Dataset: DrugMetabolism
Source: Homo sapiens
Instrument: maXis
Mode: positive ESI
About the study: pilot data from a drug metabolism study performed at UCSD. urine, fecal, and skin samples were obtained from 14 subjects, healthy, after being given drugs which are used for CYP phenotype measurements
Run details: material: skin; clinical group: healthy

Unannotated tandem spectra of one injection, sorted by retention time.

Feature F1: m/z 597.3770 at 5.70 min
Mass | 597.3759 | 595.7249 | 595.3844 | 590.0480 | 582.3189 | 377.2209 | 336.2567 | 333.1853 | 232.1280 | 210.1162 | 188.0981 | 177.1103 | 166.0891 | 155.0980 | 144.0754 | 133.0847 | 124.0745 | 89.0549
intensity | 10000 | 262 | 168 | 124 | 110 | 159 | 110 | 122 | 231 | 307 | 165 | 322 | 207 | 110 | 116 | 425 | 133 | 191

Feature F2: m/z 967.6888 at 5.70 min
Mass | 967.6896 | 965.0047 | 964.7458 | 964.5108 | 964.0064 | 963.7314 | 963.5067 | 886.0686 | 885.5734 | 885.0659 | 884.5667 | 291.2162 | 233.1737 | 175.1329 | 166.1271 | 117.0857 | 115.1069 | 115.0702
intensity | 10000 | 114 | 92 | 163 | 149 | 186 | 68 | 186 | 418 | 582 | 641 | 134 | 97 | 87 | 57 | 79 | 55 | 55

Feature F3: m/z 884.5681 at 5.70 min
Mass | 884.5661 | 882.5887 | 882.0887 | 882.0399 | 881.6078 | 881.5593 | 881.4796 | 880.6299 | 852.0606 | 414.2104 | 375.2033 | 365.1397 | 265.1619 | 177.1089 | 173.1374 | 144.0733 | 133.0834 | 117.0885
intensity | 10000 | 1033 | 760 | 115 | 233 | 147 | 108 | 236 | 317 | 110 | 110 | 163 | 134 | 205 | 121 | 142 | 189 | 131

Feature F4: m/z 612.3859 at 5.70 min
Mass | 612.3887 | 610.7435 | 610.3999 | 609.5168 | 609.4545 | 605.0582 | 595.3354 | 407.9341 | 402.3029 | 355.0602 | 317.1705 | 254.1404 | 182.0810 | 166.0884 | 133.0826 | 101.0547 | 97.0621 | 89.0550
intensity | 10000 | 380 | 492 | 457 | 357 | 410 | 415 | 339 | 281 | 275 | 334 | 521 | 304 | 614 | 257 | 339 | 351 | 281

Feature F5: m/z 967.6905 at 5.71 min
Mass | 967.6893 | 964.7442 | 964.5125 | 964.0176 | 963.7371 | 886.0712 | 885.5709 | 885.0690 | 884.5677 | 262.1986 | 117.0876
intensity | 10000 | 77 | 76 | 58 | 184 | 58 | 131 | 186 | 148 | 50 | 68

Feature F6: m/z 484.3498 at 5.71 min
Mass | 482.3695 | 481.3674 | 429.2858 | 427.3018 | 371.2408 | 311.2190 | 289.2427 | 243.1701 | 233.1707 | 231.1946 | 214.1519 | 185.1329 | 174.1563 | 173.1523 | 117.0878 | 115.1077 | 101.0920 | 81.0256
intensity | 1060 | 1045 | 2424 | 1771 | 1757 | 929 | 1190 | 1161 | 1045 | 3062 | 4326 | 3716 | 2061 | 10000 | 4644 | 8086 | 1132 | 6416

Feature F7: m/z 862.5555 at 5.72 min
Mass | 862.5545 | 860.9443 | 860.5787 | 860.0766 | 859.5692 | 859.5033 | 858.6452 | 858.5729 | 852.5821 | 841.5398 | 830.0574 | 829.5465 | 819.0373 | 818.5082 | 243.1522 | 188.1009 | 177.1082 | 133.0831
intensity | 10000 | 107 | 1083 | 690 | 286 | 137 | 135 | 128 | 90 | 99 | 208 | 362 | 90 | 135 | 80 | 122 | 324 | 337

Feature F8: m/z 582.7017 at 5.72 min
Mass | 582.6986 | 581.0530 | 579.4077 | 579.3690 | 358.2804 | 341.3505 | 254.1475 | 232.1294 | 221.1353 | 210.1196 | 188.1010 | 177.1149 | 166.0881 | 155.0976 | 144.0732 | 133.0837 | 89.0550 | 87.0443
intensity | 10000 | 143 | 197 | 223 | 134 | 132 | 143 | 197 | 166 | 189 | 263 | 263 | 509 | 149 | 252 | 524 | 309 | 192

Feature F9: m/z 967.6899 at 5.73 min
Mass | 967.6892 | 964.7402 | 963.7397 | 175.1316 | 117.0873
intensity | 10000 | 65 | 177 | 52 | 72

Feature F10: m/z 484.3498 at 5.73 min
Mass | 482.3541 | 481.3722 | 429.2803 | 427.3067 | 387.2761 | 371.2435 | 369.2624 | 311.2257 | 233.1722 | 231.1925 | 214.1538 | 185.1324 | 175.1303 | 174.1536 | 173.1509 | 117.0865 | 115.1068 | 81.0256
intensity | 963 | 1371 | 2482 | 1605 | 963 | 1124 | 1000 | 1260 | 988 | 3198 | 3420 | 4285 | 2419 | 1567 | 10000 | 3926 | 9570 | 4976

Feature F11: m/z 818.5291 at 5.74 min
Mass | 818.5273 | 816.5484 | 816.0469 | 815.5506 | 815.4614 | 815.1708 | 808.0489 | 786.0315 | 785.5325 | 421.2365 | 265.1686 | 243.1457 | 221.1418 | 188.1038 | 177.1089 | 166.0872 | 133.0821 | 89.0536
intensity | 10000 | 960 | 889 | 92 | 85 | 64 | 65 | 103 | 138 | 65 | 71 | 72 | 68 | 84 | 148 | 182 | 334 | 102

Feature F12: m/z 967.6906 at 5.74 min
Mass | 967.6894 | 965.6605 | 964.7450 | 963.7490 | 233.1730 | 175.1289 | 108.0812
intensity | 10000 | 73 | 65 | 114 | 80 | 58 | 51

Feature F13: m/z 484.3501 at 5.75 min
Mass | 482.3655 | 481.3637 | 427.3107 | 407.3125 | 370.2662 | 369.2641 | 311.2224 | 289.2366 | 249.2056 | 233.1751 | 231.1937 | 214.1543 | 185.1334 | 175.1240 | 173.1522 | 117.0876 | 115.1083 | 81.0253
intensity | 1344 | 2449 | 1071 | 850 | 816 | 1122 | 816 | 1003 | 1327 | 1207 | 3726 | 3503 | 4082 | 919 | 10000 | 1683 | 5273 | 3743

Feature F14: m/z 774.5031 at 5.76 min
Mass | 774.5023 | 772.5264 | 772.0251 | 764.0131 | 421.2434 | 341.3387 | 337.1041 | 265.1633 | 243.1529 | 232.1258 | 221.1380 | 210.1155 | 199.1256 | 188.0993 | 177.1106 | 166.0876 | 133.0817 | 89.0554
intensity | 10000 | 1076 | 905 | 163 | 63 | 81 | 63 | 76 | 77 | 72 | 113 | 61 | 59 | 105 | 256 | 95 | 279 | 152

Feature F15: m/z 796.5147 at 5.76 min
Mass | 796.5152 | 794.5356 | 794.0360 | 793.5685 | 764.5026 | 752.4836 | 380.7815 | 341.3398 | 337.1058 | 221.1353 | 188.1028 | 177.1103 | 175.0954 | 166.0885 | 144.0717 | 134.0833 | 133.0822 | 89.0530
intensity | 10000 | 1042 | 775 | 116 | 73 | 67 | 78 | 85 | 139 | 138 | 84 | 84 | 75 | 131 | 66 | 69 | 357 | 118

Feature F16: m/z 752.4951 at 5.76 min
Mass | 752.4899 | 750.5140 | 750.0129 | 749.5239 | 748.5187 | 741.9985 | 741.4976 | 341.3417 | 265.1654 | 221.1369 | 199.1244 | 177.1099 | 166.0888 | 155.0947 | 144.0726 | 133.0820 | 89.0552 | 85.0957
intensity | 10000 | 724 | 771 | 111 | 107 | 86 | 77 | 130 | 78 | 198 | 87 | 341 | 68 | 97 | 60 | 454 | 339 | 84

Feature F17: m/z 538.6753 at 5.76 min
Mass | 538.6752 | 536.6308 | 535.3945 | 526.8012 | 523.2709 | 497.2103 | 493.9618 | 489.8042 | 427.2510 | 417.2581 | 336.8229 | 323.3506 | 282.2831 | 276.1450 | 267.1542 | 188.0988 | 177.1101 | 89.0542
intensity | 10000 | 194 | 531 | 216 | 210 | 277 | 216 | 310 | 293 | 482 | 188 | 194 | 304 | 210 | 194 | 376 | 277 | 426

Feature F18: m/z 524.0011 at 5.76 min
Mass | 524.0005 | 521.4258 | 521.3716 | 484.3551 | 383.3061 | 254.1317 | 245.1368 | 221.1395 | 188.1030 | 181.0678 | 177.1085 | 169.0533 | 155.0978 | 144.0749 | 133.0814 | 122.0584 | 111.0682 | 89.0544
intensity | 10000 | 180 | 199 | 171 | 213 | 194 | 190 | 308 | 721 | 180 | 251 | 185 | 337 | 635 | 498 | 289 | 166 | 488

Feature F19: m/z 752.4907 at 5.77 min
Mass | 752.4896 | 750.5129 | 750.0115 | 742.0004 | 741.4969 | 720.4962 | 719.9895 | 265.1629 | 253.2875 | 221.1373 | 199.1219 | 177.1090 | 133.0817 | 117.0883 | 89.0545
intensity | 10000 | 986 | 1033 | 109 | 92 | 51 | 53 | 74 | 58 | 60 | 75 | 146 | 232 | 61 | 174

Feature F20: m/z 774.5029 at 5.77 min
Mass | 774.5018 | 772.5273 | 772.0207 | 770.5589 | 741.4834 | 730.4768 | 385.3616 | 298.1671 | 265.1638 | 232.1282 | 221.1376 | 210.1147 | 188.1105 | 177.1125 | 166.0882 | 144.0725 | 133.0831 | 117.0915
intensity | 10000 | 989 | 891 | 73 | 81 | 72 | 89 | 74 | 81 | 71 | 99 | 119 | 71 | 143 | 204 | 74 | 192 | 138

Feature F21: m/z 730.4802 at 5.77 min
Mass | 730.4757 | 728.5005 | 727.9996 | 720.4955 | 719.9821 | 719.4861 | 265.1629 | 232.1278 | 221.1349 | 210.1132 | 199.1247 | 177.1101 | 166.0888 | 155.0953 | 133.0817 | 117.0879 | 89.0557 | 85.0973
intensity | 10000 | 549 | 477 | 59 | 113 | 130 | 74 | 76 | 115 | 61 | 93 | 219 | 88 | 74 | 345 | 96 | 238 | 65

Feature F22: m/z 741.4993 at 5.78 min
Mass | 741.4935 | 739.9684 | 739.4620 | 738.9612 | 738.4647 | 377.2190 | 341.3414 | 336.2577 | 276.1548 | 254.1404 | 232.1288 | 210.1161 | 199.1275 | 188.1024 | 177.1099 | 166.0884 | 133.0828 | 89.0536
intensity | 6343 | 2384 | 5415 | 6484 | 9736 | 2061 | 2646 | 2524 | 2727 | 3555 | 2122 | 6909 | 2263 | 2040 | 4263 | 5493 | 10000 | 6284

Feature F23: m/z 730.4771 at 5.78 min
Mass | 730.4762 | 728.5002 | 727.9963 | 719.9910 | 719.4850 | 265.1647 | 221.1383 | 188.1016 | 177.1105 | 166.1271 | 144.0742 | 133.0821 | 117.0877 | 108.0832 | 89.0554
intensity | 10000 | 887 | 883 | 135 | 141 | 76 | 132 | 85 | 232 | 54 | 59 | 172 | 52 | 51 | 133

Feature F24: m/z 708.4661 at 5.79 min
Mass | 708.4631 | 706.4856 | 705.9837 | 697.9668 | 697.4757 | 385.3656 | 366.1364 | 365.1348 | 243.1505 | 221.1373 | 199.1248 | 177.1104 | 166.0879 | 155.0968 | 133.0831 | 124.0781 | 117.0858 | 89.0548
intensity | 10000 | 463 | 626 | 97 | 123 | 62 | 51 | 260 | 82 | 102 | 90 | 282 | 80 | 57 | 220 | 104 | 79 | 228

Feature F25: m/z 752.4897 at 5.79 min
Mass | 752.4896 | 750.5128 | 750.0158 | 749.5143 | 749.4232 | 741.9929 | 719.9948 | 719.4800 | 708.9602 | 377.2072 | 336.2602 | 254.1431 | 221.1371 | 188.0952 | 177.1108 | 144.0735 | 133.0854 | 89.0546
intensity | 10000 | 699 | 601 | 123 | 97 | 127 | 160 | 186 | 172 | 105 | 101 | 130 | 103 | 121 | 114 | 89 | 204 | 137

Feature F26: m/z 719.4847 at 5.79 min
Mass | 719.4894 | 717.4594 | 716.9492 | 716.4537 | 380.2861 | 358.7753 | 336.2523 | 333.1881 | 276.1510 | 254.1419 | 232.1276 | 210.1163 | 188.1004 | 177.1129 | 166.0871 | 133.0833 | 117.0867 | 89.0548
intensity | 4519 | 5317 | 10000 | 7515 | 1642 | 2214 | 1761 | 1656 | 2319 | 1837 | 2079 | 2666 | 1898 | 3750 | 4067 | 4910 | 3147 | 4021

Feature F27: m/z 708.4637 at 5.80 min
Mass | 708.4634 | 706.4862 | 705.9878 | 697.9728 | 697.4706 | 675.4552 | 571.3326 | 365.1343 | 221.1378 | 199.1223 | 188.1020 | 177.1088 | 166.0870 | 155.0993 | 133.0835 | 117.0844 | 89.0552
intensity | 10000 | 695 | 892 | 71 | 76 | 52 | 51 | 192 | 111 | 54 | 54 | 185 | 99 | 53 | 208 | 68 | 85

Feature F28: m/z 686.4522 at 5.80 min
Mass | 686.4510 | 684.4709 | 683.9731 | 675.4604 | 243.1502 | 221.1395 | 215.1442 | 210.1180 | 199.1226 | 188.1049 | 186.1248 | 177.1111 | 175.1320 | 155.0954 | 144.0746 | 133.0824 | 117.0873 | 89.0543
intensity | 10000 | 497 | 580 | 75 | 78 | 88 | 101 | 64 | 99 | 60 | 81 | 222 | 80 | 63 | 63 | 338 | 174 | 252

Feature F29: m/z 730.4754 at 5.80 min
Mass | 730.4771 | 728.4955 | 727.9936 | 719.9915 | 719.4822 | 697.9766 | 697.4740 | 686.4531 | 265.1630 | 221.1339 | 188.1006 | 177.1090 | 175.1331 | 166.1240 | 133.0831 | 108.0837 | 89.0545 | 85.0952
intensity | 10000 | 491 | 823 | 92 | 97 | 126 | 129 | 220 | 86 | 103 | 126 | 111 | 166 | 100 | 334 | 90 | 191 | 105

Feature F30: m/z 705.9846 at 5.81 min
Mass | 705.9817 | 704.0086 | 703.5186 | 698.4796 | 697.9666 | 697.4673 | 366.1483 | 365.1380 | 265.1698 | 254.1394 | 221.1358 | 210.1150 | 188.1013 | 177.1097 | 155.0930 | 133.0826 | 124.0766 | 89.0553
intensity | 10000 | 978 | 1360 | 895 | 1157 | 1360 | 1492 | 4368 | 1694 | 1432 | 1492 | 1802 | 1802 | 3914 | 1086 | 4211 | 1038 | 4463
